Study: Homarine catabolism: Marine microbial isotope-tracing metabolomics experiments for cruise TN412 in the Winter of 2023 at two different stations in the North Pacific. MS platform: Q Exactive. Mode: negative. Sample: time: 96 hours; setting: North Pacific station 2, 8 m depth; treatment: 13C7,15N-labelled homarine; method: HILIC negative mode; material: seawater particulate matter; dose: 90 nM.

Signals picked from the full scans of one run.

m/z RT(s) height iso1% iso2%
74.961 618 3.7e5 - -
173.082 618 2.7e5 - -
66.009 618 2.2e5 - -
200.094 618 1.4e5 - -
165.077 618 1.3e5 - -
185.083 618 1.1e5 - -
201.078 618 1.0e5 - -
166.061 618 9.0e4 - -
172.028 618 8.0e4 - -
134.864 618 8.0e4 - -
172.957 618 7.2e4 - -
166.834 618 6.6e4 - -
151.062 618 6.4e4 - -
137.046 618 6.3e4 - -
259.130 618 5.5e4 - -
61.027 618 5.5e4 - -
109.051 618 5.4e4 - -
199.073 618 5.3e4 - -
148.062 618 4.9e4 - -
212.839 618 4.6e4 - -
138.874 619 1.1e5 - -
330.919 619 7.5e4 - -
114.019 619 6.7e4 - -
186.043 619 5.0e4 - -
172.841 619 5.0e4 - -
210.931 620 1.6e5 - -
268.801 620 1.1e5 - -
144.954 620 7.5e4 - -
130.956 620 4.3e4 - -
98.035 621 7.4e4 - -
94.004 621 5.3e4 - -
110.024 621 4.9e4 - -
76.003 621 4.6e4 - -
72.992 621 4.5e4 - -
312.909 622 7.5e4 - -
270.964 623 1.4e5 - -
105.018 623 9.4e4 - -
129.018 623 7.5e4 - -
258.921 623 4.2e4 - -
136.877 624 1.1e5 - -
246.807 624 4.2e4 - -
208.934 625 3.4e5 - -
272.961 625 1.2e5 - -
232.925 625 9.8e4 - -
180.931 625 8.3e4 - -
212.940 625 7.8e4 - -
143.045 625 7.4e4 - -
270.798 625 7.3e4 - -
266.804 625 6.5e4 - -
332.917 625 4.3e4 - -
286.912 625 1.2e5 - -
170.996 625 5.2e4 - -
159.077 625 4.4e4 - -
314.906 625 4.2e4 - -
214.937 626 7.7e4 - -
115.029 626 5.2e4 - -
61.017 627 2.7e5 - -
292.961 627 5.4e4 - -
288.909 627 5.0e4 - -
247.082 627 4.4e4 - -
127.050 629 9.9e4 - -
196.064 629 8.9e4 - -
172.028 630 8.1e4 - -
152.883 631 1.3e5 - -
96.921 632 3.8e5 - -
92.959 632 2.3e5 - -
150.886 632 1.4e5 - -
179.057 632 7.7e4 - -
178.061 632 5.8e4 - -
154.880 632 5.1e4 - -
188.093 632 5.1e4 - -
136.051 633 3.3e5 - -
68.013 633 3.0e5 - -
122.035 633 2.9e5 - -
82.040 633 2.6e5 - -
66.009 633 2.2e5 - -
108.019 633 1.3e5 - -
187.061 633 1.2e5 - -
161.046 633 8.8e4 - -
160.062 633 7.2e4 - -
188.057 633 6.2e4 - -
306.088 633 5.1e4 - -
120.056 634 4.1e5 7 -
93.008 634 2.4e5 - -
110.035 634 2.3e5 - -
90.009 634 2.3e5 - -
116.024 634 1.6e5 - -
111.055 634 1.1e5 - -
270.112 634 1.1e5 - -
84.019 634 9.3e4 - -
158.046 634 6.7e4 - -
169.051 634 6.3e4 - -
205.073 634 5.5e4 - -
210.842 634 5.4e4 - -
143.035 634 5.1e4 - -
94.004 634 5.0e4 - -
228.089 634 4.7e4 - -
239.105 634 4.6e4 - -
94.040 634 4.5e4 - -
119.035 634 4.3e4 - -
234.134 635 5.0e4 - -
257.962 635 4.9e4 - -
164.038 635 2.7e5 10 -
136.880 635 4.9e4 - -
118.040 636 4.0e5 - -
96.921 636 3.9e5 - -
172.062 636 1.5e5 - -
132.867 636 1.4e5 - -
119.024 636 1.3e5 - -
177.078 636 1.3e5 - -
89.013 636 1.3e5 - -
125.035 636 1.1e5 - -
202.073 636 1.0e5 - -
200.057 636 5.5e4 - -
227.105 636 5.1e4 - -
195.044 636 5.1e4 - -
204.089 636 5.1e4 - -
201.089 636 5.0e4 - -
76.987 637 1.0e5 - -
304.034 641 7.5e4 - -
214.081 641 6.8e4 - -
61.017 645 2.0e5 - -
88.003 645 7.0e4 - -
167.012 646 4.0e5 - -
195.810 646 3.7e5 - -
246.057 646 2.9e5 - -
111.926 646 7.3e4 - -
97.972 646 5.5e4 - -
225.017 647 5.1e4 - -
293.071 649 5.5e4 - -
167.020 651 7.7e4 - -
398.910 651 5.2e4 - -
181.071 652 2.1e5 - -
165.040 652 7.9e4 - -
396.912 652 4.9e4 - -
163.024 652 4.6e4 - -
61.001 653 1.0e5 - -
224.069 653 4.3e4 - -
191.056 654 1.1e5 - -
119.060 655 4.6e4 - -
247.040 655 4.5e4 - -
136.051 656 2.5e5 - -
549.040 656 2.5e5 26 45
157.051 656 2.2e5 - -
303.002 656 1.8e5 - -
125.035 656 9.0e4 - -
78.958 656 8.1e4 - -
104.024 656 7.9e4 - -
245.114 656 4.4e4 - -
122.035 657 2.6e5 - -
65.997 657 1.9e5 - -
186.078 657 1.7e5 - -
82.040 657 1.5e5 - -
108.019 657 1.2e5 - -
69.008 657 1.2e5 - -
173.082 657 9.1e4 - -
171.006 657 8.7e4 - -
172.028 657 8.0e4 - -
80.024 657 7.3e4 - -
610.982 657 5.7e4 - -
158.046 657 5.5e4 - -
186.043 657 5.2e4 - -
213.089 657 5.0e4 - -
146.054 657 4.3e4 - -
491.094 658 1.2e5 - -
76.987 658 1.0e5 - -
608.984 658 9.0e4 - -
113.923 658 6.9e4 - -
101.023 658 6.3e4 - -
107.036 658 2.9e5 - -
302.990 658 2.5e5 20 55
248.053 658 2.3e5 12 -
152.995 658 1.3e5 - -
342.960 658 1.1e5 - -
606.986 658 9.6e4 - -
344.041 658 7.1e4 - -
607.988 658 6.1e4 - -
193.979 659 1.3e5 - -
89.969 659 1.3e5 - -
144.969 659 6.0e4 - -
157.010 660 1.3e5 - -
203.056 660 9.7e4 - -
160.061 660 8.5e4 - -
167.078 660 5.9e4 - -
125.945 660 4.2e4 - -
150.886 661 2.5e5 - -
152.883 661 2.4e5 - -
128.900 661 1.4e5 - -
155.001 661 1.0e5 - -
94.040 661 4.3e4 - -
74.939 662 1.9e5 - -
197.973 662 7.8e4 - -
112.014 663 4.2e4 - -
66.009 664 2.6e5 - -
87.971 664 1.9e5 - -
140.975 664 1.8e5 - -
142.972 664 1.8e5 - -
195.976 664 1.5e5 - -
112.998 664 1.2e5 - -
96.921 665 3.0e5 - -
129.018 665 2.7e5 - -
184.007 665 1.7e5 - -
114.919 665 1.3e5 14 -
191.019 666 8.8e4 - -
199.004 666 7.0e4 - -
144.869 667 4.2e5 - -
112.984 667 1.1e5 - -
146.866 668 4.8e5 - -
126.903 668 2.1e5 - -
148.863 668 1.7e5 - -
345.131 668 4.5e4 - -
117.018 669 2.3e5 - -
118.050 669 1.2e5 - -
174.077 669 1.0e5 - -
204.825 669 4.8e4 - -
92.959 670 3.3e5 - -
94.956 670 1.5e5 - -
76.958 670 5.7e4 - -
93.960 670 5.5e4 - -
188.879 670 5.0e4 - -
286.106 670 4.8e4 - -
159.905 671 1.6e5 - -
88.003 671 1.2e5 - -
108.936 671 1.0e5 - -
162.838 671 1.0e5 - -
182.929 671 7.3e4 - -
110.933 671 4.3e4 - -
168.836 671 3.3e5 - -
172.829 671 2.4e5 - -
136.891 671 1.9e5 - -
174.828 671 1.2e5 - -
150.950 671 7.6e4 - -
176.825 671 5.5e4 - -
199.805 671 5.4e4 - -
116.959 671 5.4e4 - -
170.833 672 4.4e5 - -
61.027 672 6.8e4 - -
211.911 672 6.4e4 - -
169.833 672 5.3e4 - -
212.236 672 4.7e4 - -
215.009 673 6.7e4 - -
166.054 674 3.9e5 - -
197.807 674 1.1e5 - -
195.810 674 7.3e4 - -
191.056 674 4.7e4 - -
312.130 675 7.9e4 - -
132.983 676 1.9e5 - -
148.112 677 4.3e4 - -
115.003 678 2.6e5 - -
131.035 678 1.8e5 - -
61.027 679 5.7e4 - -
61.017 680 1.6e5 - -
67.029 681 7.5e4 - -
172.976 681 4.6e4 - -
212.017 682 4.9e4 - -
126.988 683 5.0e4 - -
61.037 683 4.8e4 - -
91.029 684 4.7e5 - -
222.995 684 4.4e4 - -
129.018 685 3.4e5 - -
65.997 685 1.5e5 - -
115.039 685 1.0e5 - -
76.969 685 3.8e5 - -
85.028 685 1.9e5 - -
125.006 685 6.7e4 - -
212.132 687 4.7e4 - -
95.975 688 1.2e5 - -
163.986 688 7.3e4 - -
163.999 688 4.8e4 - -
79.956 689 3.4e5 - -
304.071 689 2.7e5 - -
271.004 689 9.2e4 - -
156.981 689 5.4e4 - -
283.638 689 4.2e4 - -
243.099 690 8.0e4 - -
181.965 690 4.6e4 - -
65.997 691 1.5e5 - -
99.019 691 9.1e4 - -
346.056 691 7.3e4 - -
161.083 691 6.0e4 - -
130.027 691 5.4e4 - -
88.039 692 2.7e5 - -
122.035 692 1.9e5 - -
125.003 692 1.6e5 - -
330.061 692 9.4e4 - -
134.071 692 7.5e4 - -
191.093 692 4.4e4 - -
158.978 692 4.3e4 - -
160.062 692 4.3e4 - -
228.064 693 1.2e5 - -
481.047 693 7.8e4 - -
130.040 694 2.3e5 - -
165.040 694 2.0e5 - -
185.045 694 9.8e4 - -
152.046 694 5.7e4 - -
158.046 694 5.1e4 - -
135.067 694 5.0e4 - -
228.089 694 4.4e4 - -
140.046 694 4.4e4 - -
174.078 694 4.2e4 - -
134.035 695 2.2e5 - -
110.035 695 1.5e5 - -
72.992 695 6.6e4 - -
225.089 695 5.0e4 - -
83.012 695 5.0e4 - -
101.023 697 4.3e5 - -
154.061 697 1.3e5 - -
292.072 697 1.3e5 - -
152.995 697 1.3e5 - -
436.159 697 8.4e4 - -
181.026 697 7.4e4 - -
328.117 697 4.7e4 - -
161.045 697 1.8e5 - -
283.264 697 1.1e5 - -
141.003 697 8.7e4 - -
367.105 697 5.4e4 - -
78.958 698 3.5e5 - -
242.080 698 2.1e5 - -
237.124 698 1.0e5 - -
125.000 698 5.0e4 - -
359.120 699 2.0e5 - -
242.052 699 1.6e5 - -
226.048 699 1.4e5 - -
192.988 699 1.3e5 - -
119.034 699 1.0e5 - -
61.017 700 2.3e5 - -
143.034 700 2.0e5 - -
91.021 700 1.4e5 - -
237.002 700 1.2e5 - -
95.013 700 8.8e4 - -
61.027 700 8.7e4 - -
141.016 700 6.8e4 - -
198.025 700 4.6e4 - -
169.098 700 4.4e4 - -
66.008 701 2.7e5 - -
178.036 701 1.4e5 - -
321.050 701 9.6e4 - -
237.061 701 5.6e4 - -
96.976 702 4.1e5 - -
118.980 702 5.0e4 - -
78.966 703 1.1e5 - -
77.968 703 1.0e5 - -
173.957 704 1.9e5 - -
134.960 704 1.7e5 - -
232.924 704 9.1e4 - -
155.946 704 8.0e4 - -
150.937 704 4.3e4 - -
208.934 705 2.9e5 - -
116.927 705 1.9e5 - -
170.996 705 1.3e5 - -
96.984 705 1.2e5 - -
174.954 705 1.1e5 - -
210.931 705 1.1e5 - -
194.905 705 1.0e5 - -
118.050 705 6.1e4 - -
209.934 705 5.0e4 - -
212.236 705 4.7e4 - -
116.949 705 4.7e4 - -
61.017 706 4.1e5 - -
87.044 706 1.9e5 - -
187.061 706 1.2e5 - -
235.953 706 4.9e4 - -
132.019 707 5.0e4 - -
228.089 707 4.6e4 - -
377.086 708 6.4e4 - -
146.058 708 5.6e4 - -
115.075 709 1.6e5 - -
121.028 709 1.4e5 - -
128.034 709 6.1e4 - -
158.046 709 4.2e4 - -
191.056 710 1.3e5 - -
280.104 710 1.0e5 - -
107.037 710 4.9e4 - -
203.093 710 4.7e4 - -
133.051 711 2.5e5 - -
235.031 711 8.7e4 - -
162.078 711 6.0e4 - -
201.078 711 5.3e4 - -
93.033 712 1.8e5 - -
172.062 712 1.1e5 - -
127.050 712 1.1e5 - -
216.089 712 6.5e4 - -
104.024 712 6.5e4 - -
166.061 712 6.1e4 - -
79.029 712 5.0e4 - -
217.033 713 1.1e5 - -
167.043 713 8.1e4 - -
211.911 713 5.4e4 - -
267.072 714 3.2e5 13 -
241.012 714 1.2e5 - -
108.039 714 5.3e4 - -
174.067 714 5.1e4 - -
123.055 715 2.1e5 - -
108.019 715 1.8e5 - -
124.051 715 1.8e5 - -
190.073 715 9.5e4 - -
84.019 715 8.0e4 - -
160.062 715 6.9e4 - -
94.004 715 6.2e4 - -
139.050 715 5.9e4 - -
